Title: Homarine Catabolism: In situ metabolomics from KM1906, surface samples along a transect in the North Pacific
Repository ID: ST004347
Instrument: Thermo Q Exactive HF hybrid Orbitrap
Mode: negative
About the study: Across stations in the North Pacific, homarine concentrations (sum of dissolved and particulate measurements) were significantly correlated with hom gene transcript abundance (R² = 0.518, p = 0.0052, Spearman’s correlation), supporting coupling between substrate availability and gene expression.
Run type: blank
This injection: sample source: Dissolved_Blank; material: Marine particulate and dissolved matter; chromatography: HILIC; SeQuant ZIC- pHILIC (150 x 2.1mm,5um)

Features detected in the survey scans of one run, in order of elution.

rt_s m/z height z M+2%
1061 157.086 4.9e4 - -
1062 172.062 1.3e5 - -
1062 193.073 8.8e4 - -
1062 406.902 6.1e4 - -
1062 74.993 5.5e4 - -
1062 212.240 1.7e5 - -
1062 270.926 1.0e5 - -
1062 560.794 6.4e4 - -
1063 204.989 1.3e5 - -
1063 174.946 9.6e4 - -
1063 98.955 6.6e4 - -
1064 164.082 5.5e4 - -
1065 420.843 2.9e5 - -
1065 342.866 2.0e5 - -
1065 279.847 1.1e5 - -
1065 129.018 6.3e4 - -
1065 410.788 6.1e4 - -
1066 134.035 3.4e5 - -
1066 118.040 2.6e5 - -
1066 150.066 2.5e5 - -
1066 149.046 1.5e5 - -
1066 298.859 1.4e5 - -
1066 152.046 1.0e5 - -
1066 276.848 1.0e5 - -
1066 401.828 8.5e4 - -
1066 419.847 7.9e4 - -
1067 122.035 3.4e5 - -
1067 212.235 2.5e5 - -
1067 108.019 2.2e5 - -
1067 376.836 2.1e5 - -
1067 175.062 2.1e5 - -
1067 61.115 2.0e5 - -
1067 90.009 1.9e5 - -
1067 566.718 1.3e5 - -
1067 76.987 1.1e5 - -
1067 198.078 1.1e5 - -
1067 257.865 1.0e5 - -
1067 146.035 1.0e5 - -
1067 67.029 1.0e5 - -
1067 190.073 9.7e4 - -
1067 135.055 8.2e4 - -
1067 84.019 7.9e4 - -
1067 146.097 6.5e4 - -
1067 110.024 6.3e4 - -
1068 268.856 1.7e5 - -
1068 212.130 1.3e5 - -
1068 538.813 9.9e4 - -
1068 228.050 8.8e4 - -
1068 78.966 7.2e4 - -
1068 273.883 6.1e4 - -
1068 174.937 5.8e4 - -
1069 544.737 2.3e5 - -
1069 227.039 1.2e5 - -
1069 108.056 9.3e4 - -
1069 261.150 6.5e4 - -
1069 107.037 6.3e4 - -
1070 378.844 2.5e5 - -
1070 212.133 1.3e5 - -
1070 95.975 1.2e5 - -
1070 588.700 1.1e5 - -
1070 434.839 8.6e4 - -
1070 362.841 6.6e4 - -
1071 121.051 3.3e5 - -
1071 159.067 2.8e5 - -
1071 166.061 1.3e5 - -
1071 146.071 1.2e5 - -
1071 113.035 1.1e5 - -
1071 150.030 1.1e5 - -
1071 456.821 9.9e4 - -
1071 252.915 9.3e4 - -
1071 96.056 9.0e4 - -
1071 94.029 8.7e4 - -
1071 262.878 6.3e4 - -
1071 174.066 5.5e4 - -
1071 120.019 5.5e4 - -
1072 322.848 1.8e5 - -
1072 227.034 9.3e4 - -
1072 99.044 6.9e4 - -
1072 129.030 5.8e4 - -
1073 137.940 1.6e5 - -
1073 244.976 1.4e5 - -
1073 358.850 9.8e4 - -
1073 61.036 6.9e4 - -
1073 109.941 6.0e4 - -
1073 112.039 4.7e4 - -
1074 400.826 1.5e5 - -
1074 388.820 1.3e5 - -
1074 212.016 1.3e5 - -
1074 200.986 1.1e5 - -
1074 414.876 7.9e4 - -
1075 77.968 5.1e4 - -
1076 204.989 3.3e5 - -
1076 212.017 1.3e5 - -
1076 335.902 1.0e5 - -
1076 172.007 5.0e4 - -
1076 143.070 7.6e4 - -
1076 135.035 7.4e4 - -
1076 159.011 6.0e4 - -
1077 117.091 7.4e4 - -
1078 228.050 7.9e4 - -
1079 84.019 1.1e5 - -
1079 110.043 9.1e4 - -
1079 129.018 5.3e4 - -
1079 61.009 5.1e4 - -
1080 194.960 9.5e4 - -
1080 406.902 7.1e4 - -
1081 133.040 1.2e5 - -
1081 134.071 8.0e4 - -
1081 108.056 7.3e4 - -
1081 225.089 7.0e4 - -
1081 146.035 6.9e4 - -
1081 157.086 6.1e4 - -
1081 380.863 5.4e4 - -
1082 144.056 1.3e5 - -
1082 196.902 4.9e4 - -
1082 184.937 4.7e4 - -
1083 228.088 6.1e4 - -
1083 165.018 5.3e4 - -
1083 184.062 5.1e4 - -
1084 300.904 7.3e4 - -
1084 237.124 6.3e4 - -
1085 458.840 8.0e4 - -
1085 116.024 7.8e4 - -
1085 150.937 4.7e4 - -
1085 93.017 4.6e4 - -
1086 171.067 2.6e5 - -
1086 173.083 1.1e5 - -
1086 135.055 9.1e4 - -
1086 216.089 8.2e4 - -
1086 133.059 7.1e4 - -
1086 165.040 5.5e4 - -
1086 172.007 5.2e4 - -
1087 61.001 2.5e5 - -
1087 258.921 1.8e5 - -
1087 61.969 8.8e4 - -
1087 335.902 7.5e4 - -
1087 204.913 6.9e4 - -
1087 257.925 4.5e4 - -
1088 249.150 5.4e4 - -
1090 211.911 2.6e5 - -
1091 61.037 6.5e4 - -
1092 102.055 8.2e4 - -
1093 420.855 7.6e4 - -
1093 99.044 5.4e4 - -
1093 87.019 4.0e4 - -
1093 334.896 7.3e4 - -
1093 61.027 5.3e4 - -
1094 234.921 6.3e4 - -
1094 204.913 6.0e4 - -
1094 256.236 5.2e4 - -
1095 164.082 6.2e4 - -
1096 119.024 1.2e5 - -
1096 78.966 6.7e4 - -
1097 227.034 8.9e4 - -
1098 82.029 3.4e5 - -
1098 107.024 3.1e5 - -
1098 123.055 2.7e5 - -
1098 81.045 2.5e5 - -
1098 340.840 2.4e5 - -
1098 98.024 2.2e5 - -
1098 97.040 2.1e5 - -
1098 138.066 2.0e5 - -
1098 108.019 1.8e5 - -
1098 121.040 1.6e5 - -
1098 186.078 1.4e5 - -
1098 127.050 1.1e5 - -
1098 129.030 9.4e4 - -
1098 165.018 6.9e4 - -
1098 165.077 6.6e4 - -
1098 200.986 6.1e4 - -
1099 110.035 3.3e5 - -
1099 95.024 2.9e5 - -
1099 65.997 2.7e5 - -
1099 124.051 2.5e5 - -
1099 133.051 2.3e5 - -
1099 111.055 2.3e5 - -
1099 93.008 2.2e5 - -
1099 111.019 1.9e5 - -
1099 187.062 1.8e5 - -
1099 99.019 1.8e5 - -
1099 149.046 1.7e5 - -
1099 160.051 1.7e5 - -
1099 152.046 1.3e5 - -
1099 362.822 1.2e5 - -
1099 146.035 1.1e5 - -
1099 67.029 9.8e4 - -
1099 116.024 9.7e4 - -
1099 216.089 9.6e4 - -
1099 164.046 8.9e4 - -
1099 89.013 8.2e4 - -
1099 193.072 7.8e4 - -
1099 61.036 7.4e4 - -
1099 120.019 6.6e4 - -
1099 185.083 6.5e4 - -
1099 212.240 5.9e4 - -
1100 74.992 7.7e4 - -
1100 99.044 5.3e4 - -
1100 328.879 5.0e4 - -
1101 406.902 6.7e4 - -
1101 127.039 5.5e4 - -
1101 113.060 4.8e4 - -
1103 77.968 6.8e4 - -
1104 498.831 5.4e4 - -
1104 109.941 4.6e4 - -
1105 63.961 5.1e4 - -
1106 436.858 7.3e4 - -
1106 94.029 6.2e4 - -
1106 261.150 5.6e4 - -
1106 249.150 4.4e4 - -
1107 420.855 7.8e4 - -
1108 220.936 7.7e4 - -
1108 283.629 6.5e4 - -
1108 190.073 6.1e4 - -
1108 146.097 5.8e4 - -
1108 234.921 5.3e4 - -
1109 78.966 7.9e4 - -
1109 146.024 5.5e4 - -
1109 297.917 5.4e4 - -
1110 87.019 4.8e4 - -
1110 322.886 4.2e4 - -
1111 380.863 5.2e4 - -
1111 196.935 4.7e4 - -
1113 280.903 6.3e4 - -
1114 436.858 7.7e4 - -
1114 61.037 6.1e4 - -
1116 107.037 4.2e4 - -
1117 116.024 9.8e4 - -
1117 191.057 9.6e4 - -
1117 174.961 5.4e4 - -
1118 90.009 2.7e5 - -
1118 124.051 2.6e5 - -
1118 198.078 1.6e5 - -
1118 133.040 1.4e5 - -
1118 89.013 1.1e5 - -
1118 188.057 1.0e5 - -
1118 203.093 9.4e4 - -
1118 120.019 8.6e4 - -
1118 74.992 8.5e4 - -
1118 210.078 7.9e4 - -
1118 93.017 6.9e4 - -
1118 159.011 6.3e4 - -
1119 212.132 1.4e5 - -
1119 158.016 6.0e4 - -
1120 227.034 1.0e5 - -
1120 300.904 7.4e4 - -
1121 212.017 1.3e5 - -
1121 196.062 8.6e4 - -
1121 135.035 7.7e4 - -
1121 235.121 6.8e4 - -
1121 146.024 6.6e4 - -
1121 77.968 6.4e4 - -
1122 398.873 1.0e5 - -
1122 157.086 6.1e4 - -
1123 78.966 6.9e4 - -
1123 328.879 5.6e4 - -
1123 93.019 5.5e4 - -
1124 118.040 3.3e5 - -
1124 157.051 3.2e5 - -
1124 189.078 2.1e5 - -
1124 147.067 2.1e5 - -
1124 93.008 1.8e5 - -
1124 166.061 1.7e5 - -
1124 137.035 1.6e5 - -
1124 161.046 1.4e5 - -
1124 127.050 1.3e5 - -
1124 193.073 1.2e5 - -
1124 135.055 1.2e5 - -
1124 120.019 1.1e5 - -
1124 100.039 9.7e4 - -
1124 151.062 6.0e4 - -
1124 130.040 3.4e5 - -
1124 95.024 3.3e5 - -
1124 82.040 3.2e5 - -
1124 133.051 3.1e5 - -
1124 110.035 3.0e5 - -
1124 124.051 2.9e5 - -
1124 175.062 2.8e5 - -
1124 171.067 2.8e5 - -
1124 159.067 2.6e5 - -
1124 66.009 2.6e5 - -
1124 108.019 2.6e5 - -
1124 177.078 2.4e5 - -
1124 149.046 2.3e5 - -
1124 65.997 2.3e5 - -
1124 186.078 2.2e5 - -
1124 162.066 2.2e5 - -
1124 138.066 2.1e5 - -
1124 160.051 1.7e5 - -
1124 164.046 1.7e5 - -
1124 69.008 1.6e5 - -
1124 173.083 1.6e5 - -
1124 146.072 1.6e5 - -
1124 119.024 1.6e5 - -
1124 187.062 1.6e5 - -
1124 146.035 1.5e5 - -
1124 202.073 1.5e5 - -
1124 172.062 1.5e5 - -
1124 184.062 1.5e5 - -
1124 140.046 1.4e5 - -
1124 152.046 1.3e5 - -
1124 139.050 1.3e5 - -
1124 201.078 1.3e5 - -
1124 190.073 1.2e5 - -
1124 134.071 1.2e5 - -
1124 165.077 1.1e5 - -
1124 160.062 1.0e5 - -
1124 135.030 1.0e5 - -
1124 119.060 9.9e4 - -
1124 161.082 9.4e4 - -
1124 185.083 8.9e4 - -
1124 98.035 8.5e4 - -
1124 191.093 8.2e4 - -
1124 137.046 7.3e4 - -
1124 135.067 7.1e4 - -
1124 360.889 6.7e4 - -
1124 180.077 6.6e4 - -
1124 141.030 5.8e4 - -
1124 280.903 5.8e4 - -
1124 196.935 5.5e4 - -
1125 216.089 1.1e5 - -
1125 164.082 1.1e5 - -
1125 178.061 9.1e4 - -
1125 225.089 8.9e4 - -
1125 241.085 6.8e4 - -
1125 205.073 6.7e4 - -
1125 61.009 6.1e4 - -
1125 158.046 6.0e4 - -
1125 183.067 6.0e4 - -
1125 159.030 5.6e4 - -
1125 176.057 5.1e4 - -
1125 162.030 5.1e4 - -
1127 115.039 2.1e5 - -
1127 123.019 1.3e5 - -
1127 89.013 9.3e4 - -
1127 179.057 8.2e4 - -
1127 162.078 7.0e4 - -
1128 61.036 9.2e4 - -
1128 88.003 8.9e4 - -
1128 74.993 8.0e4 - -
1128 87.019 7.2e4 - -
1128 157.086 7.0e4 - -
1129 112.998 6.8e4 - -
1129 169.086 5.2e4 - -
1130 72.008 7.4e4 - -
1130 283.630 7.2e4 - -
1131 256.236 6.0e4 - -
1131 257.925 5.0e4 - -
1132 174.961 5.1e4 - -
1133 111.055 2.3e5 - -
1133 111.019 1.7e5 - -
1133 72.992 1.1e5 - -
1133 76.003 1.0e5 - -
1133 93.019 8.2e4 - -
1134 130.040 3.2e5 - -
1134 125.035 2.5e5 - -
1134 94.029 1.2e5 - -
1135 140.965 6.0e4 - -
1135 150.937 5.1e4 - -
1137 61.115 2.1e5 - -
1137 63.961 5.7e4 - -
1137 244.906 5.2e4 - -
1137 123.981 3.6e4 - -
1138 227.031 1.0e5 - -
1138 215.082 7.2e4 - -
1138 406.902 7.0e4 - -
1138 235.121 6.6e4 - -
1138 113.060 6.4e4 - -
1138 165.077 7.1e4 - -
1138 328.925 5.8e4 - -
1139 234.921 7.3e4 - -
1140 212.131 1.5e5 - -
1140 146.097 7.3e4 - -
1140 237.124 7.0e4 - -
1140 123.019 5.7e4 - -
1141 212.235 2.5e5 - -
1141 261.150 6.7e4 - -
1141 280.903 5.4e4 - -
1142 204.913 8.2e4 - -
1143 320.896 1.3e5 - -
1144 99.044 8.4e4 - -
1146 135.067 5.9e4 - -
1147 61.001 3.0e5 - -
1147 61.969 7.0e4 - -
1147 322.886 7.0e4 - -
1148 212.240 1.3e5 - -
1148 160.062 6.9e4 - -
1148 193.073 5.6e4 - -
1149 211.912 3.4e5 - -
1149 133.040 1.2e5 - -
1149 227.028 8.7e4 - -
1149 151.062 6.2e4 - -
1149 123.019 5.9e4 - -
1149 78.966 5.9e4 - -
1149 141.066 4.9e4 - -
1150 234.921 5.4e4 - -
1151 143.070 8.9e4 - -
1151 334.896 7.5e4 - -
1151 110.024 6.1e4 - -
1151 95.975 5.6e4 - -
1152 183.067 8.2e4 - -
